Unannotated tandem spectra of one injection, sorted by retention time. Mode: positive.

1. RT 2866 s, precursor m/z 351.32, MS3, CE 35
168.947 110
206.944 257
235.666 71
274.198 94
274.990 151
314.955 263
321.319 243
323.064 325
333.258 999
334.194 65

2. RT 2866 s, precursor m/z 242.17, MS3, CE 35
93.958 374
102.922 132
109.811 77
131.089 71
148.989 235
179.299 55
196.009 999
214.142 409

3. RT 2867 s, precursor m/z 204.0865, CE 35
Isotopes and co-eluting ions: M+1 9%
95.981 215
113.985 645
126.022 206
137.971 249
144.048 115
149.933 98
155.956 199
167.938 999
186.048 291

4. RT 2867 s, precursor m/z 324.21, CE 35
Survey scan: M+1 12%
268.132 999

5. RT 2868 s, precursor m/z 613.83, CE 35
351.675 757
411.271 909
433.920 794
437.096 838
543.924 624
552.982 993
569.851 723
577.247 999
590.106 707
595.136 942

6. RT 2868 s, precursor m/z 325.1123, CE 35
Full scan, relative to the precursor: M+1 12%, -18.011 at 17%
239.183 80
242.218 999
248.159 108
260.011 130
269.162 608
270.089 273
280.176 109
289.718 904
308.128 390
309.348 253

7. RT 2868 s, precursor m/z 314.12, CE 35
268.124 45
278.171 260
296.029 999

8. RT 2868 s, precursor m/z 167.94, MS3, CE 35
109.013 135
109.948 999
122.002 407
126.022 958
126.894 556
137.922 934
139.967 82
150.103 827

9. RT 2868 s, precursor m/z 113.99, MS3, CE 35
95.823 999

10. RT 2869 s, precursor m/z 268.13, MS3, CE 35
212.161 999

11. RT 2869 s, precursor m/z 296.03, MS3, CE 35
278.173 999

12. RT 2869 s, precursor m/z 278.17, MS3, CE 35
188.003 106
198.334 283
230.208 999
246.222 105

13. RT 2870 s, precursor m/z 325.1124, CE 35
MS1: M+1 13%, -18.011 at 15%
162.911 49
258.744 109
268.158 406
269.229 371
270.990 204
288.924 999
307.091 122

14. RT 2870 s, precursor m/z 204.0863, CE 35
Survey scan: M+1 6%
95.912 171
113.984 525
125.900 215
137.970 247
144.036 127
150.028 53
156.055 177
167.947 999
185.967 269

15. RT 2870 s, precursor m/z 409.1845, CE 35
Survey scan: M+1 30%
201.226 80
205.056 254
246.965 161
264.927 440
318.176 138
361.205 120
363.104 85
373.132 154
391.128 999
391.922 92

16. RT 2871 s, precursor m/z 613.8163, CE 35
361.176 446
411.240 388
452.504 425
468.357 898
514.019 493
529.251 366
532.166 626
595.474 953
596.309 999
599.966 392

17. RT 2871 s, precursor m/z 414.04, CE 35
155.204 43
198.123 53
241.998 81
293.758 196
299.257 245
323.935 999
342.294 72
390.352 71
396.339 251

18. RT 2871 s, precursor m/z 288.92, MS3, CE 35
135.169 71
144.995 201
224.965 86
242.850 129
253.102 136
271.161 999

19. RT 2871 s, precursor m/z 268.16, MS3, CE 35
212.158 999
252.058 103

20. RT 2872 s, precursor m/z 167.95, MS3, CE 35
100.132 51
108.057 96
109.928 939
122.052 151
125.943 895
126.952 135
137.977 439
149.993 999

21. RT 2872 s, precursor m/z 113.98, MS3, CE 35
95.918 999

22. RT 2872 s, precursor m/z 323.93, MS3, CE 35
198.018 237
233.834 999
269.855 541
288.102 266

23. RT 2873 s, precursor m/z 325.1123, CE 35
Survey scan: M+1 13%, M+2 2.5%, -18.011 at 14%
144.972 85
162.907 42
222.862 56
247.185 72
258.778 163
268.166 510
269.189 367
271.033 357
288.889 999
307.003 248

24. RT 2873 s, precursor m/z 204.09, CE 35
95.968 156
114.007 558
126.021 237
137.914 320
144.015 84
149.971 96
155.998 220
167.978 999
186.067 331

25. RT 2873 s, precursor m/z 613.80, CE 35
289.247 368
343.975 176
408.226 229
424.188 182
450.318 238
468.691 281
523.422 508
578.539 316
595.271 999
596.328 200

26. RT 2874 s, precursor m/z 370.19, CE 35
125.955 89
167.004 49
185.992 82
269.176 530
310.385 50
316.147 53
334.281 338
352.226 999
353.264 189

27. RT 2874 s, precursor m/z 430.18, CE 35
286.206 54
298.168 57
326.103 999
412.323 198
413.158 40

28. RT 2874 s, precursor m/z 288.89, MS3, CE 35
126.884 762
181.179 999
209.925 287
225.077 836
228.925 843
265.024 316

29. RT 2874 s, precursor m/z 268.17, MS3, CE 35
212.137 999
252.139 65

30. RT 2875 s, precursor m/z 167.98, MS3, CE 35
85.071 44
109.984 999
125.900 399
138.097 70
139.969 51
150.010 841

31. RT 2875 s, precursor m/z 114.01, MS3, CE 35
95.929 999

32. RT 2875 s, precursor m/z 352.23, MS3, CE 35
149.931 46
274.271 60
292.378 61
316.320 108
334.240 999

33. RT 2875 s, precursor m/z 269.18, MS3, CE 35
92.994 271
95.286 163
106.909 331
120.657 182
129.151 185
131.159 147
136.925 176
139.384 106
164.965 88
167.044 999

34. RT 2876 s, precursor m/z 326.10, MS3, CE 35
280.250 999

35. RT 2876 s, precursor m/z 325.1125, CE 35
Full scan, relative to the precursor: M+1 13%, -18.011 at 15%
127.008 41
162.890 72
253.014 55
258.737 150
268.177 564
269.234 490
270.976 255
288.835 999
307.065 276

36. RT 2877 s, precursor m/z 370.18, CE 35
186.084 107
269.096 490
292.282 99
327.336 64
334.228 258
352.228 999
353.323 111

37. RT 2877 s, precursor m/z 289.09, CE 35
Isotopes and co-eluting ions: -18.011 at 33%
127.024 999
162.840 184
211.076 226
222.966 178
225.014 190
235.102 154
243.034 224
252.893 472
271.274 915
280.216 228

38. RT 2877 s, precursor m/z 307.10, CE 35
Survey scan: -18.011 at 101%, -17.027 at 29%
145.004 418
181.058 110
195.015 138
211.007 107
216.900 214
223.089 190
241.055 108
247.004 269
261.070 139
289.031 999

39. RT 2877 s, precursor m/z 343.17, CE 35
180.954 140
217.041 48
290.034 50
299.280 43
304.101 52
307.015 88
325.188 999
325.947 90

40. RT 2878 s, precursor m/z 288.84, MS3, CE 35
160.575 999
253.363 274

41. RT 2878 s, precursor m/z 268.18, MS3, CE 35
212.115 999
252.231 63

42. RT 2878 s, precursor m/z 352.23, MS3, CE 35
292.360 58
316.171 63
334.296 999

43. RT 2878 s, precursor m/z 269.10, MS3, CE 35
82.872 49
106.894 616
119.255 115
121.217 471
124.795 225
139.108 211
166.940 999

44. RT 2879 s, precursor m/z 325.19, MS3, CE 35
247.245 208
269.273 999
279.338 325
282.205 855

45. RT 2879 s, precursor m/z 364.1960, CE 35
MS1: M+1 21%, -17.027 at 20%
184.997 131
293.082 46
311.262 87
329.091 999
346.127 154
346.773 224

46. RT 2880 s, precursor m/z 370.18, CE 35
186.017 137
208.223 62
269.242 420
316.201 73
334.229 357
352.161 999
353.117 64

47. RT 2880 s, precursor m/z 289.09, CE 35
114.938 82
127.042 389
145.013 77
200.074 170
225.116 74
235.234 121
253.097 502
260.999 72
271.250 999
280.231 70

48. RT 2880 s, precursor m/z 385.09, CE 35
259.085 112
277.032 281
295.004 977
325.166 568
339.349 78
341.123 55
349.001 423
367.168 999
368.337 70
369.943 86

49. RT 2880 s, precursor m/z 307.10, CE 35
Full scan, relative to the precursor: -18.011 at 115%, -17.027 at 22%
144.940 382
198.930 146
200.961 121
229.098 75
242.998 182
253.108 176
260.844 171
288.307 84
289.311 999
290.010 73

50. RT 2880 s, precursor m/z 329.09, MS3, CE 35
107.056 252
108.888 85
126.952 84
166.717 328
167.327 44
184.750 427
293.267 40
311.244 999

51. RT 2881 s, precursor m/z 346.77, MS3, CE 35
183.019 325
265.208 935
303.067 424
310.160 572
328.283 999
331.305 546

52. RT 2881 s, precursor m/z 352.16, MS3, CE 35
292.184 91
311.123 52
316.233 68
334.253 999

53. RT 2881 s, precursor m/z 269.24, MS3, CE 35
93.027 533
106.965 919
125.016 447
128.848 426
137.012 458
138.897 321
149.079 430
155.002 310
166.972 999
171.158 884

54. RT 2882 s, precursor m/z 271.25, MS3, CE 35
120.924 58
127.038 140
135.075 49
156.924 56
187.271 180
196.943 265
211.099 144
216.788 59
225.075 130
253.258 999

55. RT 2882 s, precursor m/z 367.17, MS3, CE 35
129.152 160
149.081 153
163.031 147
265.000 238
276.921 312
301.113 259
319.286 132
331.050 253
337.231 217
348.968 999

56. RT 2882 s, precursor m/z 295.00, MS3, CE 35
161.144 167
202.927 482
256.038 361
265.029 168
277.183 999

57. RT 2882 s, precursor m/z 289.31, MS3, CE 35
126.981 130
145.100 178
180.687 143
201.205 226
215.044 191
222.900 190
229.123 103
253.155 196
261.156 183
271.073 999

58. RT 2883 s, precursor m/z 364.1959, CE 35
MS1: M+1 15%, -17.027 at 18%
184.884 55
311.080 211
328.956 999
346.296 173
347.021 161

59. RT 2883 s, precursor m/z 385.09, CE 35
258.975 99
265.202 75
277.084 507
294.938 935
297.278 78
306.810 82
325.087 499
348.953 230
367.197 999

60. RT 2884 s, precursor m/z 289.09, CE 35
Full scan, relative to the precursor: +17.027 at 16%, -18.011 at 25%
126.943 414
144.966 158
169.006 70
200.221 94
211.191 88
223.003 67
235.118 73
253.164 315
271.125 999
280.067 82

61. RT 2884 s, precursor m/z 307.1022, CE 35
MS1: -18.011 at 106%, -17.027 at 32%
139.062 83
144.987 464
199.166 90
229.267 128
253.184 79
258.987 69
260.981 117
262.218 70
270.950 275
288.975 999

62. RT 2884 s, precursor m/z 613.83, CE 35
291.219 579
395.224 543
440.999 520
452.409 940
460.780 435
488.349 436
503.221 436
551.276 707
571.332 443
595.398 999

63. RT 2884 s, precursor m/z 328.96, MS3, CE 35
111.059 162
123.181 139
144.982 107
148.806 73
166.918 212
293.103 103
310.939 999

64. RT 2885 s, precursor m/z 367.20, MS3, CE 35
161.093 44
177.316 77
277.204 142
301.143 59
306.781 62
331.125 71
336.503 91
337.136 130
348.562 108
349.183 999

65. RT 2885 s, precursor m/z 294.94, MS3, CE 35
175.354 430
193.026 325
204.844 439
235.228 688
265.068 999
271.229 787
276.938 965

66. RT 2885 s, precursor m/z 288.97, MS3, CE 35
184.027 804
259.052 999
271.147 509

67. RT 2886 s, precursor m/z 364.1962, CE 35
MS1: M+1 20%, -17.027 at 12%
184.847 47
275.034 44
310.991 194
329.101 999
347.200 69

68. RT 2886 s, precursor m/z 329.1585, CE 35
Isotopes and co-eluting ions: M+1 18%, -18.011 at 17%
108.918 45
166.997 571
184.875 143
293.246 126
311.118 999
320.242 57

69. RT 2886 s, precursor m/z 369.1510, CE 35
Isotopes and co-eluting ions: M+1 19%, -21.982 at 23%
125.025 49
207.075 239
235.139 56
265.145 115
279.135 77
309.168 229
315.137 355
327.224 46
333.142 446
351.129 999

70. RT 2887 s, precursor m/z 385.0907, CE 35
259.045 96
277.014 527
295.126 999
306.988 57
324.958 811
331.154 56
348.993 397
366.346 152
367.126 956
375.845 97

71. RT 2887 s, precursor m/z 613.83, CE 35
193.969 404
201.911 378
218.089 758
243.035 340
440.862 483
523.297 314
577.808 599
585.347 444
595.397 590
596.344 999

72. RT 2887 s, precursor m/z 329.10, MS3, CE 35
109.006 155
149.104 287
167.053 999
185.066 76
311.477 158

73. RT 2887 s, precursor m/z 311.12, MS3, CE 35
93.028 199
108.940 308
111.181 102
120.983 110
167.098 496
182.839 343
209.141 306
221.093 95
293.172 999
294.050 198

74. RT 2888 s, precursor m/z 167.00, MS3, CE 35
66.729 197
107.002 240
121.005 316
139.034 288
149.151 999

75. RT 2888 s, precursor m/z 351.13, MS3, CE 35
185.383 217
205.344 559
207.081 640
215.208 178
238.908 215
295.295 307
323.158 165
333.278 999

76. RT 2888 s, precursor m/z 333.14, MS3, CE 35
125.013 357
205.076 459
235.185 999
249.369 220
274.869 286
279.087 284
291.203 242
297.255 162
315.226 799
326.669 225

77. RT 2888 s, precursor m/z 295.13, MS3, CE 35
264.554 57
265.224 65
276.993 999

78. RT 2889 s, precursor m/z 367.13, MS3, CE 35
247.039 84
321.435 51
323.416 42
325.406 100
337.133 74
349.026 999
358.318 43

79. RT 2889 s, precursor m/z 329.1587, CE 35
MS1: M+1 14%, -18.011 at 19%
106.974 56
108.953 42
166.920 331
184.968 118
201.119 41
253.016 42
293.187 49
311.188 999

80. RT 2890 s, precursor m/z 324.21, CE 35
268.133 999

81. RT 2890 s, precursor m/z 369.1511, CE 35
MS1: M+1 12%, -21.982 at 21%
207.087 214
235.012 75
264.919 94
279.177 134
309.144 200
315.164 238
328.363 71
332.967 343
351.275 999
360.260 69

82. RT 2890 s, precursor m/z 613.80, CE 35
302.693 127
369.052 183
439.913 112
450.872 68
468.332 94
509.162 217
550.670 119
578.087 107
595.164 999
596.283 290

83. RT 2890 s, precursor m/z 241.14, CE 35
137.059 151
153.098 165
155.122 63
165.104 86
167.112 176
179.044 119
183.099 101
197.064 652
205.125 439
223.149 999

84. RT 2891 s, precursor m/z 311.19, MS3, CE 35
127.013 261
137.271 153
165.008 124
167.090 999
187.436 170
225.217 528
275.361 125
283.167 224
292.343 126
293.186 310

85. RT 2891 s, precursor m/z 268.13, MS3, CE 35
212.071 999

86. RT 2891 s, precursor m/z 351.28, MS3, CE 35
143.025 502
205.230 478
207.113 351
222.964 378
244.672 350
253.121 265
277.192 535
289.069 525
322.251 461
333.224 999

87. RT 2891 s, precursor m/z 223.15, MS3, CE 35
126.820 384
149.185 110
163.179 313
165.078 999
166.991 165
177.130 430
180.921 104
187.000 64
195.338 129
205.107 909

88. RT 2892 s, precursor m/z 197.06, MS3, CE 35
96.941 67
112.958 101
133.048 120
135.034 68
136.979 129
140.910 77
160.970 149
179.068 999

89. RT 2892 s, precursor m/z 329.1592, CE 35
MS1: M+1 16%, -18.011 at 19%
107.126 48
120.973 45
166.983 302
184.929 167
251.012 51
293.164 64
311.158 999

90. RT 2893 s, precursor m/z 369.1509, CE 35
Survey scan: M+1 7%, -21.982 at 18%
207.119 313
249.196 67
265.078 110
279.115 250
309.212 288
315.085 120
349.233 54
351.166 999
351.951 72

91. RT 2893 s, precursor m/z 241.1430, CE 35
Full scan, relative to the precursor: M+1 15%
126.906 70
136.962 92
153.064 94
165.032 92
166.985 218
179.010 169
183.000 86
197.080 488
205.103 399
223.069 999

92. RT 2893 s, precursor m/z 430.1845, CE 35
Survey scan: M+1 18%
190.156 47
326.221 999
412.220 79

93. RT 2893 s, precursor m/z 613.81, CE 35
417.872 319
433.676 283
437.355 411
452.313 639
514.831 323
522.963 365
554.420 235
578.333 276
595.478 999
596.530 242

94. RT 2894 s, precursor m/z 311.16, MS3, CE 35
108.967 487
127.134 380
166.800 605
184.844 453
201.116 682
220.908 590
239.660 381
247.037 958
283.250 999
293.311 997

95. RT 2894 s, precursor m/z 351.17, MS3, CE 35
117.073 193
167.175 328
205.140 335
207.105 445
231.368 82
279.088 122
287.335 112
307.029 284
323.190 130
333.233 999

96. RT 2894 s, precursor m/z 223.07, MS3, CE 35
127.056 164
137.040 191
153.122 182
163.102 127
165.009 683
177.015 619
181.097 220
186.988 166
195.089 273
205.046 999

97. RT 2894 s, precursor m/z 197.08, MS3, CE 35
84.897 75
112.866 182
121.067 45
123.197 66
137.099 61
140.992 111
150.968 144
161.016 97
168.921 121
179.091 999

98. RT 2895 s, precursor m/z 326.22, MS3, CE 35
280.215 999
307.994 61

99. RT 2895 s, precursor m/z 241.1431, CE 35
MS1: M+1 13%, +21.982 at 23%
137.069 165
153.036 97
165.029 123
167.018 205
177.093 69
179.028 140
183.035 71
197.014 581
205.096 432
223.120 999

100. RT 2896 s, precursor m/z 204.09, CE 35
95.936 151
96.951 43
113.934 716
126.016 252
138.017 332
143.928 86
149.994 58
155.929 196
167.915 999
186.059 341

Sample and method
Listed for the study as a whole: food metagenome, blank sample
Acquired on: LTQ-FT (Thermo Fisher Scientific)
Sample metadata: food: Honey; organism: food metagenome
Project: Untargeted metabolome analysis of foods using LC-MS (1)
